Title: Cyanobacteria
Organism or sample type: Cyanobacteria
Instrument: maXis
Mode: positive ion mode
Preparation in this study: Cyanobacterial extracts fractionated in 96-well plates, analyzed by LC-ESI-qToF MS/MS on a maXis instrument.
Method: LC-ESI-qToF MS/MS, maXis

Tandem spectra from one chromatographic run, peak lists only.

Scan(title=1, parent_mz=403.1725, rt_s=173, ions=[
    (122.0642,78),
    (145.0254,156),
    (160.0441,81),
    (172.0238,81),
    (186.0341,68),
    (206.9711,67),
    (230.1310,77),
    (243.0594,101),
    (263.1061,77),
    (269.1139,108),
    (287.0967,89),
    (297.1309,71),
    (323.1236,103),
    (324.2747,77),
    (327.1306,74),
    (369.1297,204),
    (369.1581,141),
    (370.1362,230),
    (371.1470,326),
    (373.1508,77),
    (383.1455,85),
    (384.1440,98),
    (385.1571,91),
    (386.1709,92),
    (386.2171,71),
    (401.1068,101),
    (401.1564,584),
    (403.1711,999)
])

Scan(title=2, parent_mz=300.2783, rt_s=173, ions=[
    (93.0684,38),
    (105.0372,47),
    (117.0698,45),
    (120.9935,37),
    (123.0800,48),
    (140.1434,109),
    (153.0618,53),
    (164.9763,43),
    (171.1322,58),
    (173.0565,39),
    (180.0991,35),
    (182.0596,34),
    (183.0815,45),
    (187.0345,36),
    (192.0708,43),
    (209.1241,34),
    (209.1547,43),
    (211.1061,58),
    (219.1364,34),
    (238.0542,44),
    (264.2372,35),
    (267.0789,43),
    (270.1288,41),
    (270.1877,48),
    (271.0914,35),
    (281.0882,35),
    (283.0928,37),
    (300.2767,999)
])

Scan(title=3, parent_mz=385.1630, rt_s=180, ions=[
    (128.0602,54),
    (147.0814,60),
    (153.0891,46),
    (159.0488,46),
    (205.1321,280),
    (234.0579,51),
    (236.1147,49),
    (240.0825,50),
    (243.0599,55),
    (262.0229,55),
    (298.1100,60),
    (309.1130,52),
    (315.1234,56),
    (321.1483,49),
    (325.1036,58),
    (339.1548,60),
    (340.1581,75),
    (351.1165,83),
    (352.1233,75),
    (353.1374,599),
    (354.1429,208),
    (355.1462,118),
    (367.1496,182),
    (368.1547,78),
    (369.1726,73),
    (383.1450,152),
    (383.2023,47),
    (385.1614,999)
])

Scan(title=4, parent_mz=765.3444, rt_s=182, ions=[
    (183.0090,116),
    (201.0527,154),
    (228.1157,128),
    (241.0857,94),
    (287.1303,100),
    (298.0891,122),
    (298.1200,96),
    (328.1660,104),
    (338.1472,128),
    (339.1140,134),
    (339.1581,136),
    (353.1368,222),
    (355.1545,292),
    (356.1491,100),
    (369.1375,350),
    (369.1699,182),
    (371.1510,162),
    (383.1444,198),
    (385.1594,999),
    (386.1621,467),
    (387.1781,419),
    (388.1801,142),
    (389.1551,128),
    (389.1895,176),
    (401.1565,691),
    (402.1576,128),
    (403.1718,146),
    (449.2193,142)
])

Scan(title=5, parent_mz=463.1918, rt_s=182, ions=[
    (105.0707,102),
    (134.1005,87),
    (141.0686,86),
    (143.0803,91),
    (185.1369,98),
    (208.1067,81),
    (209.1317,116),
    (211.1479,118),
    (213.1644,199),
    (227.1428,259),
    (227.1740,124),
    (241.1558,125),
    (243.1762,122),
    (286.1093,83),
    (295.2011,110),
    (302.0297,79),
    (319.2404,159),
    (320.2412,95),
    (337.2520,256),
    (338.2504,92),
    (373.1985,79),
    (385.1680,127),
    (401.3753,79),
    (412.2832,999),
    (413.2882,162),
    (430.2956,886),
    (431.2965,165),
    (448.3067,189)
])

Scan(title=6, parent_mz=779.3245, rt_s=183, ions=[
    (118.0409,50),
    (201.0497,47),
    (216.0859,61),
    (243.0624,56),
    (287.1334,47),
    (323.1234,54),
    (343.1205,52),
    (348.2902,47),
    (355.1478,65),
    (367.1513,136),
    (368.1567,63),
    (369.1317,409),
    (369.1721,99),
    (370.1343,118),
    (370.1685,87),
    (371.1518,66),
    (381.1956,47),
    (385.1629,72),
    (389.1837,50),
    (399.1790,79),
    (401.1578,999),
    (402.1588,324),
    (403.1696,285),
    (404.1763,55),
    (406.2423,49),
    (415.2021,66),
    (433.2210,50),
    (435.1936,65)
])

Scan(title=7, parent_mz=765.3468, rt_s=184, ions=[
    (271.0946,102),
    (282.1195,114),
    (285.1143,98),
    (326.1087,108),
    (337.1426,241),
    (339.1484,122),
    (345.1771,120),
    (351.1620,123),
    (353.1361,187),
    (354.1312,114),
    (355.1482,249),
    (356.1487,297),
    (358.1703,118),
    (369.1290,386),
    (371.1414,123),
    (383.1448,145),
    (385.1601,999),
    (386.1654,407),
    (387.1768,922),
    (388.1855,303),
    (389.1260,158),
    (389.1930,322),
    (399.1331,139),
    (401.1559,746),
    (402.1608,257),
    (403.1719,259),
    (417.1235,114),
    (449.2104,118)
])

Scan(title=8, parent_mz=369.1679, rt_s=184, ions=[
    (109.1055,33),
    (145.0262,54),
    (157.0345,31),
    (161.0569,43),
    (166.0801,31),
    (194.0788,34),
    (209.1024,36),
    (247.0181,33),
    (253.1175,37),
    (256.1601,32),
    (261.1439,31),
    (265.0955,33),
    (268.0526,33),
    (271.1146,35),
    (305.0639,33),
    (313.9469,37),
    (315.2036,33),
    (323.1624,33),
    (325.1393,56),
    (336.1956,31),
    (337.1422,738),
    (338.1476,118),
    (339.1452,45),
    (351.1590,97),
    (352.1560,50),
    (353.1732,40),
    (367.1505,214),
    (369.1683,999)
])

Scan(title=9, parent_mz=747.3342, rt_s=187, ions=[
    (215.0751,66),
    (253.1198,82),
    (269.0834,95),
    (282.1256,90),
    (323.1228,90),
    (331.2003,69),
    (337.1395,476),
    (338.1387,127),
    (346.1508,63),
    (352.1455,66),
    (353.1402,147),
    (355.1504,127),
    (367.1474,131),
    (368.1553,88),
    (369.1671,999),
    (370.1675,218),
    (371.1783,164),
    (373.1548,78),
    (383.1467,192),
    (385.1636,363),
    (386.1658,86),
    (387.1763,332),
    (401.1543,322),
    (402.1649,77),
    (403.1715,92),
    (405.1916,63),
    (419.1812,65),
    (532.6959,66)
])

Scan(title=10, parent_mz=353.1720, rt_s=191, ions=[
    (142.0796,29),
    (143.0801,31),
    (147.0956,35),
    (151.9557,29),
    (157.1017,31),
    (163.0365,38),
    (172.0629,39),
    (177.0908,31),
    (194.1007,27),
    (233.0567,31),
    (241.1781,28),
    (250.0991,32),
    (270.8881,36),
    (273.1202,30),
    (275.1270,35),
    (279.9281,29),
    (292.1736,31),
    (295.1374,36),
    (305.2095,30),
    (311.1702,29),
    (319.1824,27),
    (327.1625,29),
    (330.1031,27),
    (340.1773,28),
    (351.1574,193),
    (351.2155,170),
    (351.3313,30),
    (353.1722,999)
])

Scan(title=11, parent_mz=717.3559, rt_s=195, ions=[
    (163.0697,51),
    (165.0965,62),
    (171.0802,53),
    (222.0481,61),
    (253.1142,68),
    (268.0361,51),
    (271.0914,53),
    (274.1377,53),
    (295.1736,65),
    (308.1339,55),
    (311.1232,69),
    (337.1402,509),
    (338.1421,91),
    (339.1532,110),
    (345.0182,60),
    (353.1675,256),
    (355.1526,63),
    (367.1461,78),
    (369.1649,999),
    (370.1676,318),
    (371.1862,196),
    (374.1562,65),
    (385.1579,112),
    (389.1943,79),
    (390.2643,60),
    (415.2130,69),
    (524.2947,56),
    (555.4372,72)
])

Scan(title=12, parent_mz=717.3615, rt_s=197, ions=[
    (124.0779,58),
    (253.1137,97),
    (254.1222,58),
    (288.1158,71),
    (295.1753,72),
    (314.1196,64),
    (320.9039,87),
    (323.1636,84),
    (337.1396,566),
    (338.1463,210),
    (340.1687,66),
    (353.1725,280),
    (353.2331,67),
    (354.1667,64),
    (355.1546,114),
    (365.3465,74),
    (367.1551,104),
    (369.1668,999),
    (369.2114,63),
    (370.1691,267),
    (371.1836,378),
    (372.1907,80),
    (387.1740,130),
    (388.1924,62),
    (413.1879,66),
    (565.1470,63),
    (567.2639,60),
    (653.2172,62)
])

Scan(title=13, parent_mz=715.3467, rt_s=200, ions=[
    (323.1649,54),
    (337.1414,429),
    (338.1440,126),
    (339.1476,41),
    (368.1457,54),
    (369.1672,999),
    (370.1694,194),
    (371.1788,132),
    (385.1642,90)
])

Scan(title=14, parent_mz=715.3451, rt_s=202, ions=[
    (282.1246,60),
    (337.1425,533),
    (338.1439,181),
    (369.1671,999),
    (370.1702,186),
    (371.1832,134),
    (669.3359,43)
])

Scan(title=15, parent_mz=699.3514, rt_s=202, ions=[
    (187.1026,70),
    (257.1676,76),
    (265.0889,70),
    (279.0332,70),
    (284.1733,70),
    (315.2423,84),
    (319.0810,86),
    (325.1463,84),
    (327.0980,75),
    (335.1671,82),
    (337.1405,396),
    (337.9457,78),
    (338.1414,211),
    (339.1565,160),
    (349.1414,73),
    (351.1539,246),
    (352.1583,84),
    (353.1708,615),
    (354.1729,133),
    (355.1511,170),
    (355.1807,130),
    (357.1829,90),
    (369.1661,999),
    (370.1673,250),
    (371.1837,195),
    (373.1931,73),
    (384.1236,78),
    (478.1052,71)
])

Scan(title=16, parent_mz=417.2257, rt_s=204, ions=[
    (107.0910,49),
    (145.1038,52),
    (237.0297,42),
    (249.1028,37),
    (295.1649,55),
    (301.0998,32),
    (301.1930,36),
    (312.1331,32),
    (328.7955,36),
    (330.1697,35),
    (333.2350,30),
    (337.1372,31),
    (339.1583,301),
    (340.1748,75),
    (353.1714,84),
    (371.1835,154),
    (372.1856,73),
    (383.1784,65),
    (385.1462,38),
    (385.1982,221),
    (386.2016,61),
    (398.2005,37),
    (399.2141,37),
    (400.2229,30),
    (401.2239,42),
    (414.1876,42),
    (415.2088,138),
    (417.2248,999)
])

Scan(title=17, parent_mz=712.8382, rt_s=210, ions=[
    (337.1408,222),
    (369.1682,999),
    (370.1705,174),
    (371.1807,40)
])

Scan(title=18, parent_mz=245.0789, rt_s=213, ions=[
    (117.0741,64),
    (119.0855,74),
    (120.0823,56),
    (131.0116,60),
    (131.0913,60),
    (133.9875,72),
    (135.0563,56),
    (140.1412,202),
    (155.0849,56),
    (168.8228,138),
    (174.0555,65),
    (180.0564,60),
    (184.0658,64),
    (185.0220,70),
    (187.0508,56),
    (193.0678,150),
    (202.0767,184),
    (211.0888,82),
    (213.0742,56),
    (217.1204,58),
    (222.7397,64),
    (223.0754,70),
    (224.0873,56),
    (225.1253,57),
    (226.0730,57),
    (227.1876,62),
    (243.0984,56),
    (245.0781,999)
])

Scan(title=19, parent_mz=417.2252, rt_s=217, ions=[
    (120.0823,87),
    (140.1528,90),
    (153.0495,87),
    (156.0956,105),
    (200.1252,99),
    (215.0991,92),
    (220.1276,96),
    (229.1267,94),
    (249.1119,89),
    (265.1116,89),
    (275.1028,99),
    (284.1413,94),
    (301.1413,101),
    (330.1760,123),
    (353.1745,125),
    (369.1678,143),
    (371.1865,137),
    (372.1807,103),
    (383.1804,164),
    (384.1881,89),
    (385.1996,231),
    (386.2025,103),
    (399.2143,103),
    (400.2228,87),
    (403.0836,98),
    (415.2105,401),
    (415.2780,90),
    (417.2248,999)
])

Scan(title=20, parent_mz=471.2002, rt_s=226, ions=[
    (119.0855,46),
    (129.0394,36),
    (143.0945,37),
    (178.0829,41),
    (195.1170,48),
    (252.1082,60),
    (319.1320,54),
    (323.1600,282),
    (336.1357,45),
    (351.1568,53),
    (359.1414,37),
    (369.1681,49),
    (379.1509,96),
    (380.1478,45),
    (383.1846,56),
    (393.1657,42),
    (394.1743,39),
    (395.1808,46),
    (397.2070,111),
    (403.1553,42),
    (411.1727,44),
    (412.2213,37),
    (429.0958,40),
    (433.1829,46),
    (439.1765,210),
    (440.1743,78),
    (441.1693,40),
    (471.1994,999)
])

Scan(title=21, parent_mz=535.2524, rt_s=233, ions=[
    (137.0948,33),
    (159.0812,31),
    (171.1114,33),
    (225.0776,40),
    (226.7528,31),
    (287.1254,32),
    (289.1388,94),
    (333.1673,38),
    (334.1730,28),
    (343.1518,77),
    (349.1599,43),
    (365.1742,31),
    (377.1496,46),
    (399.1332,38),
    (403.1720,438),
    (404.1723,78),
    (405.1782,30),
    (406.1702,28),
    (417.5035,29),
    (420.1674,32),
    (437.1913,39),
    (459.2321,29),
    (469.7730,29),
    (501.2460,64),
    (502.2555,56),
    (503.2248,51),
    (517.2345,33),
    (535.2506,999)
])

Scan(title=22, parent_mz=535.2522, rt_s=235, ions=[
    (140.0680,34),
    (267.1246,27),
    (276.1318,34),
    (283.1273,33),
    (289.1415,143),
    (290.1471,27),
    (343.1514,185),
    (361.1558,33),
    (362.1645,29),
    (377.1494,33),
    (387.1801,40),
    (403.1733,658),
    (404.1749,66),
    (405.1744,40),
    (417.1865,35),
    (429.1908,36),
    (448.2030,37),
    (459.2027,30),
    (461.2118,31),
    (471.1961,32),
    (501.2463,86),
    (502.2549,36),
    (503.2264,90),
    (503.3311,28),
    (504.2238,64),
    (535.2517,999)
])

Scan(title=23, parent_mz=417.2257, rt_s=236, ions=[
    (119.0866,147),
    (120.0888,63),
    (133.0661,62),
    (153.0987,62),
    (159.0835,57),
    (173.0512,59),
    (229.0814,57),
    (235.0927,110),
    (257.0812,62),
    (276.8862,61),
    (285.1470,59),
    (288.9236,61),
    (295.1340,63),
    (299.1997,63),
    (323.1502,62),
    (329.1345,60),
    (353.1691,152),
    (359.1874,73),
    (362.1700,67),
    (369.1631,68),
    (371.1819,193),
    (383.1844,108),
    (385.1966,196),
    (386.1973,77),
    (399.2123,157),
    (400.2112,91),
    (415.2105,216),
    (417.2227,999)
])

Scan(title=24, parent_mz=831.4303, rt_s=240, ions=[
    (224.1531,40),
    (263.1031,50),
    (339.1574,40),
    (404.1794,41),
    (417.2195,44),
    (436.4995,55),
    (437.1951,999),
    (438.1966,328),
    (439.1977,113),
    (488.8580,51),
    (542.0848,41),
    (570.3544,41),
    (728.7632,47),
    (784.0177,42)
])

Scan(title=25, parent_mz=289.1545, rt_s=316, ions=[
    (117.0675,72),
    (121.0655,64),
    (133.0903,66),
    (139.1154,61),
    (141.0682,67),
    (141.0943,76),
    (155.1022,81),
    (157.1015,84),
    (159.0759,57),
    (171.1137,57),
    (173.1195,61),
    (181.0938,64),
    (191.1833,66),
    (197.1291,61),
    (198.8907,52),
    (199.0114,55),
    (213.0884,64),
    (223.1018,55),
    (229.0750,63),
    (233.0867,52),
    (239.9029,73),
    (251.1939,142),
    (252.1331,55),
    (267.0037,63),
    (287.0554,57),
    (287.1734,60),
    (287.3159,66),
    (289.1544,999)
])

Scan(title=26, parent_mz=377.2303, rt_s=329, ions=[
    (110.0315,88),
    (159.0836,100),
    (160.9947,90),
    (181.1075,96),
    (184.1225,119),
    (185.1176,82),
    (193.1148,84),
    (194.1261,86),
    (199.0791,86),
    (207.1314,84),
    (218.1328,88),
    (233.1236,88),
    (249.1872,117),
    (260.0416,117),
    (289.1875,82),
    (290.1825,241),
    (300.7855,103),
    (321.8849,102),
    (325.2071,92),
    (331.1874,279),
    (337.1825,149),
    (338.1834,109),
    (359.2194,139),
    (360.2285,121),
    (372.2144,84),
    (375.1577,103),
    (375.2110,199),
    (377.2319,999)
])

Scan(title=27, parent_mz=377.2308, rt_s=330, ions=[
    (147.0450,52),
    (147.9926,57),
    (160.1172,54),
    (161.1312,51),
    (194.1210,110),
    (222.9507,51),
    (227.0497,54),
    (237.1553,51),
    (248.1735,77),
    (251.1958,51),
    (259.1731,54),
    (271.1701,62),
    (273.1796,83),
    (274.1872,54),
    (276.1694,76),
    (290.1821,165),
    (293.1714,83),
    (307.1914,52),
    (320.0594,56),
    (321.1392,63),
    (329.8828,58),
    (331.1911,199),
    (334.1258,56),
    (337.1789,80),
    (351.2122,54),
    (359.2174,108),
    (375.2054,116),
    (377.2292,999)
])

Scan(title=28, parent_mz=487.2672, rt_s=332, ions=[
    (105.0678,71),
    (148.0920,88),
    (158.1013,70),
    (165.0991,89),
    (186.0967,75),
    (209.1462,79),
    (221.1239,116),
    (223.0756,77),
    (251.1486,95),
    (279.0898,91),
    (281.1118,75),
    (281.2252,80),
    (284.1465,80),
    (307.1319,116),
    (314.1090,77),
    (323.1622,999),
    (324.1639,240),
    (325.1378,82),
    (326.1413,77),
    (327.1521,71),
    (328.1644,98),
    (381.1998,80),
    (401.3034,88),
    (407.2010,77),
    (409.2361,73),
    (431.2012,79),
    (461.5615,93),
    (464.8770,71)
])

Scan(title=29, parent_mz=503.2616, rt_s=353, ions=[
    (149.0587,69),
    (165.1325,48),
    (171.1116,43),
    (189.1310,41),
    (196.0692,41),
    (200.1592,39),
    (211.1424,39),
    (283.1847,43),
    (321.1645,40),
    (323.2044,43),
    (350.1317,43),
    (351.1817,100),
    (385.1921,51),
    (387.9915,41),
    (411.2128,91),
    (429.2124,43),
    (429.2530,42),
    (441.2152,56),
    (445.2196,51),
    (459.2485,85),
    (464.0880,56),
    (471.2348,371),
    (472.2370,99),
    (473.2271,48),
    (478.5715,53),
    (485.2514,158),
    (486.2545,47),
    (503.2629,999)
])

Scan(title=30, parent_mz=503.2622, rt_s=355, ions=[
    (105.0743,25),
    (107.0943,25),
    (133.0654,25),
    (275.1271,46),
    (286.1509,30),
    (333.1259,65),
    (334.1395,36),
    (335.1395,24),
    (351.1466,24),
    (351.1919,87),
    (352.1988,34),
    (382.2538,26),
    (385.1933,45),
    (386.2116,26),
    (404.2036,30),
    (411.2158,69),
    (425.2324,46),
    (426.2369,30),
    (429.2212,46),
    (443.2388,60),
    (445.2183,55),
    (452.3042,26),
    (471.2360,396),
    (472.2358,97),
    (485.2459,87),
    (486.2446,41),
    (487.2730,24),
    (503.2623,999)
])

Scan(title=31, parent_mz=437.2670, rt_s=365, ions=[
    (149.0940,78),
    (197.1407,86),
    (211.0716,113),
    (215.1450,74),
    (235.1796,109),
    (239.9529,74),
    (273.1107,72),
    (275.0878,100),
    (288.9306,74),
    (299.0761,76),
    (356.7957,78),
    (375.1696,76),
    (394.1194,74),
    (403.2983,84),
    (437.2659,999)
])

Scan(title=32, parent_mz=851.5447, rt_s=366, ions=[
    (152.0785,74),
    (156.9323,71),
    (158.9633,77),
    (183.1140,76),
    (218.0713,93),
    (270.1257,76),
    (375.2372,91),
    (383.2154,74),
    (397.2751,72),
    (406.1985,69),
    (419.2665,67),
    (437.2065,76),
    (437.2651,999),
    (437.7578,165),
    (438.2714,365),
    (439.2727,107),
    (455.2247,71),
    (455.2755,150),
    (457.2849,110),
    (475.1985,77),
    (615.4504,71),
    (632.9184,81),
    (644.3886,69),
    (645.3990,140),
    (645.4532,90),
    (807.0893,71),
    (831.7007,86),
    (851.5487,183)
])

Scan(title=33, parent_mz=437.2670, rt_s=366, ions=[
    (131.0867,39),
    (159.0862,43),
    (162.0977,52),
    (163.1485,35),
    (201.1626,59),
    (205.1654,36),
    (213.0481,37),
    (217.1548,36),
    (251.1453,39),
    (251.1989,40),
    (264.1563,41),
    (271.1438,44),
    (287.1132,41),
    (314.1935,37),
    (324.1242,39),
    (333.1514,37),
    (335.1378,36),
    (345.2363,41),
    (358.2142,36),
    (360.1795,47),
    (361.2392,60),
    (379.1971,44),
    (380.7256,54),
    (393.1714,37),
    (399.2804,35),
    (425.3112,37),
    (435.3148,55),
    (437.2676,999)
])

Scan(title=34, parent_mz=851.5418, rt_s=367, ions=[
    (233.2057,41),
    (313.2538,72),
    (361.2568,40),
    (381.2112,41),
    (397.2725,110),
    (398.2827,40),
    (437.2664,999),
    (437.7730,119),
    (438.2711,327),
    (439.2792,73),
    (440.2704,42),
    (455.2748,200),
    (456.2801,115),
    (644.4045,140),
    (644.9108,42),
    (851.5466,92)
])

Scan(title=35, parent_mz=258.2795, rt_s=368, ions=[
    (98.1018,64),
    (122.0597,49),
    (132.0317,57),
    (141.0683,52),
    (146.0834,56),
    (148.1256,62),
    (158.1035,63),
    (163.0745,88),
    (165.1602,56),
    (166.0361,59),
    (169.9650,50),
    (194.8833,55),
    (198.9188,52),
    (198.9939,45),
    (204.0491,52),
    (204.1202,52),
    (205.1167,62),
    (207.1770,66),
    (208.0890,56),
    (211.1488,48),
    (213.1088,56),
    (219.1273,59),
    (224.2092,62),
    (241.0357,60),
    (250.9337,52),
    (256.2617,189),
    (256.2964,409),
    (258.2802,999)
])

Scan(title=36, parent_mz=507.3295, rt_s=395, ions=[
    (142.0594,24),
    (159.1213,19),
    (171.0619,34),
    (183.1003,22),
    (215.1798,22),
    (243.8592,23),
    (251.1357,20),
    (262.1642,20),
    (285.0730,24),
    (287.1502,26),
    (288.1527,27),
    (341.2097,21),
    (359.2093,22),
    (390.9722,20),
    (401.1436,20),
    (411.1631,22),
    (413.9444,26),
    (421.2981,20),
    (422.2691,28),
    (424.8433,20),
    (437.2602,22),
    (449.1766,22),
    (456.2741,23),
    (460.1895,23),
    (463.3030,21),
    (475.7144,23),
    (505.3108,20),
    (507.3309,999)
])

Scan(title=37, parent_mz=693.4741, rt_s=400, ions=[
    (163.0874,69),
    (165.0913,61),
    (175.0757,73),
    (203.1185,63),
    (223.0940,62),
    (226.9457,69),
    (235.0695,62),
    (288.9066,65),
    (293.9829,66),
    (326.2920,69),
    (327.1590,62),
    (343.1942,65),
    (361.1531,96),
    (363.2577,82),
    (377.2036,63),
    (395.1904,69),
    (413.6529,75),
    (446.1573,66),
    (503.3129,63),
    (514.2126,73),
    (516.8291,77),
    (521.3547,72),
    (602.3566,72),
    (618.7525,85),
    (636.3975,69),
    (674.8491,72),
    (691.3897,108),
    (693.4743,999)
])

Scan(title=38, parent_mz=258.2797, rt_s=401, ions=[
    (97.1128,67),
    (103.0759,55),
    (105.0759,67),
    (111.0841,56),
    (131.0844,55),
    (134.1003,70),
    (147.0497,54),
    (158.9280,61),
    (169.0115,61),
    (172.0681,98),
    (188.9801,62),
    (190.9827,51),
    (192.0707,61),
    (207.1771,91),
    (215.2177,48),
    (221.0230,50),
    (228.1394,63),
    (236.9437,70),
    (240.2763,55),
    (256.2602,105),
    (256.3058,44),
    (258.2787,999)
])

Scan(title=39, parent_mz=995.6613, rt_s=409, ions=[
    (161.1360,45),
    (379.2573,86),
    (381.2767,95),
    (397.2738,54),
    (421.2708,49),
    (422.2704,48),
    (509.3242,999),
    (510.3253,393),
    (511.3292,147),
    (512.3401,53),
    (995.6637,91)
])

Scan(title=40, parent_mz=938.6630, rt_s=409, ions=[
    (109.1043,91),
    (121.1045,125),
    (135.0770,82),
    (145.0979,152),
    (161.1310,91),
    (199.1477,101),
    (205.1965,87),
    (207.1781,91),
    (227.1829,87),
    (241.1594,87),
    (241.1965,121),
    (295.2416,101),
    (305.2267,93),
    (311.2403,99),
    (313.2518,999),
    (314.2516,300),
    (337.2526,110),
    (363.2628,91),
    (381.2780,147),
    (382.2729,88),
    (393.2808,88),
    (399.2928,110),
    (415.3017,111),
    (451.3164,203),
    (452.3248,221),
    (464.7389,84),
    (469.3310,348),
    (470.3322,198)
])

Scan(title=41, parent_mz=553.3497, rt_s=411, ions=[
    (106.0739,65),
    (121.1030,77),
    (138.9678,74),
    (174.1396,65),
    (189.1225,77),
    (199.1578,72),
    (211.1487,97),
    (221.1106,65),
    (270.3176,116),
    (305.1610,67),
    (314.2265,71),
    (363.2714,118),
    (381.2823,92),
    (385.2868,71),
    (421.2732,123),
    (436.2914,70),
    (465.2975,999),
    (466.2989,492),
    (467.3101,210),
    (468.3004,88),
    (483.3081,199),
    (497.1993,85),
    (509.3217,851),
    (510.3268,349),
    (511.3296,248),
    (533.1364,70),
    (551.3579,167),
    (553.3493,891)
])

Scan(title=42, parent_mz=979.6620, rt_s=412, ions=[
    (131.0921,91),
    (226.9537,84),
    (288.9160,73),
    (311.2441,80),
    (339.2751,79),
    (364.2401,75),
    (365.2550,73),
    (379.2643,170),
    (380.2580,150),
    (399.3162,90),
    (419.9104,73),
    (421.2783,82),
    (451.3180,82),
    (455.3267,75),
    (470.0362,99),
    (472.2914,82),
    (491.3123,269),
    (492.3205,112),
    (493.1884,93),
    (493.3279,999),
    (494.3300,196),
    (495.2547,73),
    (497.3547,95),
    (509.3236,756),
    (509.4130,86),
    (510.3301,320),
    (521.2822,82),
    (754.3925,75)
])

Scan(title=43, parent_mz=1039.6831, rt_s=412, ions=[
    (121.0986,55),
    (132.0959,97),
    (325.1426,77),
    (367.1975,55),
    (381.2688,94),
    (383.3013,65),
    (385.3649,89),
    (416.2194,114),
    (422.2751,97),
    (438.2656,62),
    (465.2964,281),
    (466.3008,271),
    (467.2992,58),
    (483.2303,57),
    (493.3246,61),
    (509.3207,421),
    (510.3248,136),
    (511.3307,93),
    (523.3791,67),
    (531.3640,82),
    (552.3474,65),
    (553.3500,999),
    (554.3502,417),
    (555.2777,65),
    (555.3556,249),
    (565.1230,57),
    (629.6575,59),
    (999.6517,57)
])

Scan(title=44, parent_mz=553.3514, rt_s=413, ions=[
    (209.1356,47),
    (239.1824,42),
    (258.2057,44),
    (352.8289,41),
    (363.2637,80),
    (381.2557,43),
    (407.2681,60),
    (422.2779,54),
    (423.2855,80),
    (451.2816,81),
    (452.2751,64),
    (455.7938,41),
    (465.2976,999),
    (466.3028,756),
    (467.3058,165),
    (483.1533,45),
    (483.3053,98),
    (484.3115,72),
    (488.8617,45),
    (497.3873,42),
    (498.2917,53),
    (509.3248,314),
    (510.3274,265),
    (535.3351,74),
    (536.3454,53),
    (545.2676,48),
    (551.3501,73),
    (553.3492,708)
])

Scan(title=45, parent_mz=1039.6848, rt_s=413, ions=[
    (161.0654,53),
    (191.1396,49),
    (226.9496,66),
    (363.2644,58),
    (409.2041,62),
    (421.2713,50),
    (436.2981,58),
    (455.2458,49),
    (465.2371,46),
    (465.2971,441),
    (466.3036,287),
    (467.3091,97),
    (483.3096,55),
    (498.2949,56),
    (501.2788,73),
    (509.3235,276),
    (510.3288,181),
    (531.8502,60),
    (535.3290,56),
    (552.2753,64),
    (553.3526,999),
    (554.3521,239),
    (555.2838,61),
    (555.3585,71),
    (570.3726,47),
    (732.4849,52),
    (797.0234,48),
    (1039.6978,66)
])

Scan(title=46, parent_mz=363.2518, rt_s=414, ions=[
    (135.1153,52),
    (158.9657,53),
    (207.0655,53),
    (211.0424,58),
    (222.7782,58),
    (229.0542,47),
    (239.1147,62),
    (264.1303,55),
    (286.3143,40),
    (341.2317,45),
    (357.0284,72),
    (361.2156,134),
    (363.2497,999)
])

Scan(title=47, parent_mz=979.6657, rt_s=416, ions=[
    (121.0636,97),
    (151.1105,101),
    (158.9608,89),
    (184.0875,105),
    (289.9294,101),
    (381.2715,118),
    (382.2651,120),
    (410.2841,109),
    (428.2470,105),
    (491.3160,363),
    (492.3163,193),
    (493.2593,99),
    (493.3266,946),
    (494.3315,290),
    (495.3424,271),
    (497.3564,255),
    (498.9088,89),
    (500.2948,89),
    (507.3112,115),
    (508.3065,107),
    (509.3241,999),
    (510.3283,379),
    (511.3334,257),
    (535.3032,91),
    (536.4227,99),
    (537.3480,124),
    (850.6974,97),
    (979.6768,107)
])

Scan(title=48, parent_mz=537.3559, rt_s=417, ions=[
    (123.0799,26),
    (140.1527,30),
    (149.0841,26),
    (192.0983,30),
    (222.1577,26),
    (277.1212,32),
    (291.1504,37),
    (322.2169,28),
    (342.7296,27),
    (350.2092,28),
    (355.1992,31),
    (379.1968,34),
    (396.2989,30),
    (464.3015,32),
    (465.3142,29),
    (469.2939,30),
    (473.2777,30),
    (481.2156,193),
    (493.3268,88),
    (494.3264,104),
    (495.3357,70),
    (496.3366,37),
    (497.3604,56),
    (498.3528,46),
    (509.3243,48),
    (511.3820,28),
    (535.2612,31),
    (537.3555,999)
])

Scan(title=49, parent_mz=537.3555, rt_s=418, ions=[
    (122.1036,29),
    (135.1176,30),
    (185.1256,32),
    (211.1521,27),
    (224.1496,27),
    (225.1669,27),
    (226.9504,32),
    (241.1903,30),
    (272.1538,28),
    (279.2157,32),
    (293.2289,31),
    (384.3000,30),
    (421.1926,28),
    (439.2681,29),
    (444.2629,28),
    (445.2731,27),
    (459.1266,27),
    (462.3092,27),
    (463.2769,28),
    (480.4879,30),
    (481.2190,67),
    (493.3307,30),
    (494.3337,85),
    (494.3952,29),
    (495.3289,69),
    (503.7724,30),
    (509.3304,40),
    (537.3544,999)
])

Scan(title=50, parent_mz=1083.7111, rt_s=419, ions=[
    (407.2815,57),
    (421.2732,54),
    (465.2980,223),
    (466.3102,97),
    (467.3109,48),
    (509.3221,81),
    (535.3364,51),
    (545.2770,50),
    (551.3324,170),
    (552.3365,58),
    (553.3506,999),
    (554.3538,252),
    (555.3521,125),
    (594.2926,67)
])

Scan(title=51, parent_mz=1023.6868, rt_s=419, ions=[
    (153.0517,76),
    (171.0485,84),
    (259.1353,85),
    (465.2959,380),
    (466.3026,156),
    (467.3183,90),
    (483.3060,133),
    (491.2621,74),
    (491.3162,263),
    (492.3159,97),
    (493.3308,168),
    (493.4132,74),
    (494.3315,136),
    (495.3958,85),
    (497.2803,89),
    (498.2985,108),
    (507.3186,90),
    (509.3193,345),
    (510.3339,161),
    (535.3291,122),
    (537.3519,999),
    (538.3566,266),
    (539.3536,84),
    (551.3370,90),
    (552.3361,94),
    (553.3488,905),
    (554.1848,82),
    (554.3542,306)
])
